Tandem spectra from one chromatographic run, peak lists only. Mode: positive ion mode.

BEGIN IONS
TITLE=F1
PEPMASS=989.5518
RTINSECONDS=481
162.1124 13
398.2812 43
399.2853 15
400.2825 20
426.2757 20
428.2789 12
434.2574 60
435.2592 25
436.2534 50
437.2528 15
458.3050 13
462.2516 34
464.2511 11
494.2798 100
495.2836 25
496.2768 56
497.2759 20
498.2748 13
END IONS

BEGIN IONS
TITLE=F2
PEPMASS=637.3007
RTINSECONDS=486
187.1470 5
448.1781 7
449.2113 5
477.2237 8
477.2655 8
478.2576 8
522.2260 10
523.2719 5
531.2410 5
532.2325 6
533.2534 6
550.2679 7
551.2648 81
552.2682 35
553.2735 11
559.2336 6
577.2538 5
637.3002 100
END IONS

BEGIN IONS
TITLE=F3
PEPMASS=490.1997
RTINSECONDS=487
102.0942 7
120.1029 6
162.1130 14
229.0860 5
362.3059 17
384.2755 7
390.2972 18
398.2811 100
399.2715 6
400.2751 12
418.2538 6
426.2276 7
426.2768 31
434.2572 84
454.2264 9
455.2239 5
456.2177 8
462.2516 35
END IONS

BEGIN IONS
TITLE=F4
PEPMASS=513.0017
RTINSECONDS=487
362.3065 10
398.2810 100
399.2846 11
434.2581 7
480.2834 33
481.2907 6
END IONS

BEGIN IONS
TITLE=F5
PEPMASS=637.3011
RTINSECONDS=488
449.1901 4
477.2315 7
477.2603 5
478.2333 6
515.2449 7
522.2236 8
531.2352 14
532.2370 6
533.2532 12
536.2407 4
549.2491 4
550.2521 11
551.2633 100
552.2687 42
553.2672 10
559.2338 7
637.2996 71
END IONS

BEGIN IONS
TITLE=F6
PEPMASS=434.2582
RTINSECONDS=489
126.0357 10
168.0476 7
169.0540 27
170.0596 5
182.0629 21
238.1266 5
278.1577 7
302.1901 5
360.2347 34
361.2384 6
396.2100 81
397.2141 29
398.2097 43
398.2791 7
399.2109 14
400.2068 5
432.1876 100
434.2565 12
END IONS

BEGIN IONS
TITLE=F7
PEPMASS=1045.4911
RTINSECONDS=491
398.2787 36
400.2779 12
432.2398 20
434.2373 25
478.2685 13
480.2838 81
481.2848 28
482.2809 28
514.2446 49
515.2466 12
516.2570 100
517.2604 23
518.2552 39
519.2582 12
550.2221 48
551.2276 18
552.2181 41
554.2184 15
END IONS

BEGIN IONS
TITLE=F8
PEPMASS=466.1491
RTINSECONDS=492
126.0365 15
168.0463 7
169.0542 23
170.0583 5
182.0617 16
196.0765 4
210.0953 4
238.1198 5
336.1554 7
394.1950 76
395.2014 18
396.1935 18
430.1711 62
431.1744 18
432.1683 31
433.1711 5
434.1704 7
466.1486 100
END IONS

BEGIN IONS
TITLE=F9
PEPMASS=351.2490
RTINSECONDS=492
263.1118 7
282.2176 7
304.2664 7
309.1964 5
315.1349 7
331.2985 8
349.2392 6
349.2679 14
351.2502 100
END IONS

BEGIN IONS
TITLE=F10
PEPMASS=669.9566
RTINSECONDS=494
133.0882 14
140.0674 14
166.0893 10
520.2264 11
547.2328 11
589.2781 28
590.2866 9
607.2679 10
608.2571 9
617.2639 11
623.2599 10
639.3262 9
649.2995 40
650.3044 36
651.3079 9
667.3080 100
667.4771 10
668.3156 48
END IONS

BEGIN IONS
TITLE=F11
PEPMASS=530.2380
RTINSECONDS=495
162.1134 26
396.2645 60
424.2596 28
432.2422 100
433.2457 39
434.2410 90
460.2347 41
461.2680 73
462.2353 38
468.2199 81
470.2170 76
471.2226 26
472.2129 31
474.2403 74
498.2142 37
505.2590 38
528.2393 44
530.2348 45
END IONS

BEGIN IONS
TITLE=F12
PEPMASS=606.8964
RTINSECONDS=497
117.0885 15
120.0789 14
133.0848 14
155.1819 16
177.1105 36
221.1332 15
225.2549 13
334.1884 13
448.1740 13
455.3329 15
455.6602 14
550.2514 18
569.3138 17
576.2955 20
603.9139 32
604.4201 38
604.9274 23
606.8926 100
END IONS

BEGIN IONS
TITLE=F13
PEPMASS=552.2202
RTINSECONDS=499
396.2657 68
397.2696 17
398.2628 21
399.2649 5
432.2424 100
433.2453 24
434.2385 67
435.2407 15
436.2388 9
478.2726 7
514.2446 69
515.2496 15
516.2415 40
517.2452 11
518.2396 6
550.2201 46
552.2202 46
END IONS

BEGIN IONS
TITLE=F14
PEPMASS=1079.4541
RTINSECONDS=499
432.2413 38
433.2461 9
434.2383 17
470.2149 6
478.2666 18
480.2690 5
514.2452 85
515.2479 30
516.2432 51
517.2459 12
518.2392 6
535.2706 9
550.2216 100
551.2254 26
552.2195 94
553.2206 15
554.2180 18
555.2163 6
END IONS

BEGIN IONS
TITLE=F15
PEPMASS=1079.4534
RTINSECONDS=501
432.2403 42
434.2378 24
468.2162 7
470.2111 7
478.2688 19
479.2682 8
514.2427 77
515.2466 19
516.2413 69
517.2440 11
518.2403 13
535.2676 25
536.2679 11
550.2220 100
551.2239 26
552.2183 78
553.2216 23
554.2167 19
END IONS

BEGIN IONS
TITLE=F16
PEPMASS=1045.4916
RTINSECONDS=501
398.2790 28
432.2428 29
434.2456 25
478.2744 17
480.2867 82
481.2864 21
482.2854 40
514.2448 50
515.2488 28
516.2585 100
517.2621 45
518.2567 70
535.2707 21
550.2205 62
551.2249 16
552.2244 57
553.2250 18
554.2182 25
END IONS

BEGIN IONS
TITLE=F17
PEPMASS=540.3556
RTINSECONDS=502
436.2542 4
437.2560 4
449.2197 7
509.2784 14
510.2857 4
536.2740 8
537.2762 100
538.2772 36
540.3542 5
END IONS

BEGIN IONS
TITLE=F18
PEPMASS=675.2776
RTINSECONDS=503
303.2627 6
315.1952 8
351.2871 21
379.2686 5
385.2691 5
511.2289 8
539.2025 13
572.2287 8
573.2014 11
583.1952 16
584.1865 11
615.2631 6
633.2496 7
635.1298 6
636.1343 7
641.7142 8
672.4321 6
675.2798 100
END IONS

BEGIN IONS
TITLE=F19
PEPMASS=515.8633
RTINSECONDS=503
177.1106 5
248.1256 4
362.3074 6
398.2804 100
399.2842 23
400.2799 22
434.2610 6
480.2830 35
481.2873 9
482.2848 12
483.2848 5
504.8720 5
END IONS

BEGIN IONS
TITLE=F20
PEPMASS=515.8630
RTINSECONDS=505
248.1211 5
266.1419 9
362.3073 9
393.2492 6
398.2206 12
398.2826 100
399.2836 18
399.3385 7
400.2780 27
401.2325 5
401.2849 5
422.3511 8
436.2559 7
444.3002 4
480.2863 51
481.2852 8
482.2807 9
512.1252 6
END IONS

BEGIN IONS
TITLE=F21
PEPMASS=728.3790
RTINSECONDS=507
477.2613 9
495.2705 12
503.2405 29
504.2468 8
521.2475 16
537.3242 9
563.3021 32
564.3011 8
565.2419 15
607.2876 14
635.3156 10
642.3412 29
643.3435 12
644.3575 11
684.3896 100
685.3945 45
710.3375 16
728.3765 46
END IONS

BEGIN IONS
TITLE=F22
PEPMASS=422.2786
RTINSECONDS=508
139.0810 8
201.1627 11
338.3076 5
346.2975 6
386.3024 100
387.3023 31
388.3008 6
422.2763 30
END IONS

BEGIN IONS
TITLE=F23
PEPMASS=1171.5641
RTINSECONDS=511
533.2526 15
534.2511 9
535.1816 8
535.2704 100
535.5375 4
536.2714 49
537.2717 6
538.2750 6
551.2482 7
619.2975 12
620.2939 7
635.4282 6
637.3002 45
638.3055 25
639.3054 12
639.4542 6
640.3209 6
END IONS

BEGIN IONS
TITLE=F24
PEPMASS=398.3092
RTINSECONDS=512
126.0631 6
168.0838 4
169.0894 19
170.0971 6
182.1001 13
210.1358 4
278.2128 4
362.3253 100
363.3271 17
364.3243 7
398.3087 57
END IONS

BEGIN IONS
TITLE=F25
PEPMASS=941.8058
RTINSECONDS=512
364.3951 17
400.3792 41
401.3828 11
402.3765 14
446.4149 21
447.4190 7
482.3994 100
483.4025 24
484.3986 26
485.3996 5
END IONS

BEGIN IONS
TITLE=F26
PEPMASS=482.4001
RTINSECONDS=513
364.3956 100
365.3993 21
400.3794 70
401.3826 19
402.3775 23
403.3817 5
446.4150 72
447.4196 14
482.3997 88
END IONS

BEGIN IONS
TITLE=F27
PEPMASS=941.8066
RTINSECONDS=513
364.3949 28
365.3984 6
400.3793 26
401.3828 6
402.3776 6
446.4151 42
447.4183 9
482.3997 100
483.4029 24
484.3976 23
485.3991 5
END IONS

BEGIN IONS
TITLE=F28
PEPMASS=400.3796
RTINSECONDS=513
126.0631 10
168.0818 6
169.0904 27
182.0999 14
362.3239 66
363.3279 14
364.3954 6
398.3088 100
400.3807 9
END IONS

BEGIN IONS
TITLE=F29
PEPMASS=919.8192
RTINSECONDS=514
162.1449 25
364.3946 35
365.3983 9
392.3958 12
393.4001 7
400.3780 85
401.3820 20
402.3781 22
403.3777 4
424.4272 8
428.3780 37
429.3838 9
430.3783 8
460.4125 100
461.4166 35
462.4097 40
463.4137 8
END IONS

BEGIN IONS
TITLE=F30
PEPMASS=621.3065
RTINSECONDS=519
489.2614 5
506.2302 4
535.2695 100
536.2722 35
537.2758 7
621.3062 77
END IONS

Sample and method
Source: Alcyonacea (coral)
Instrument: maXis 4G
Preparation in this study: Extracts analysed on a maXis 4G Q-TOF mass spectrometer.
Material: coral extract
Method: maXis 4G, LC-MS/MS
Data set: SIO coral
Tags: coral
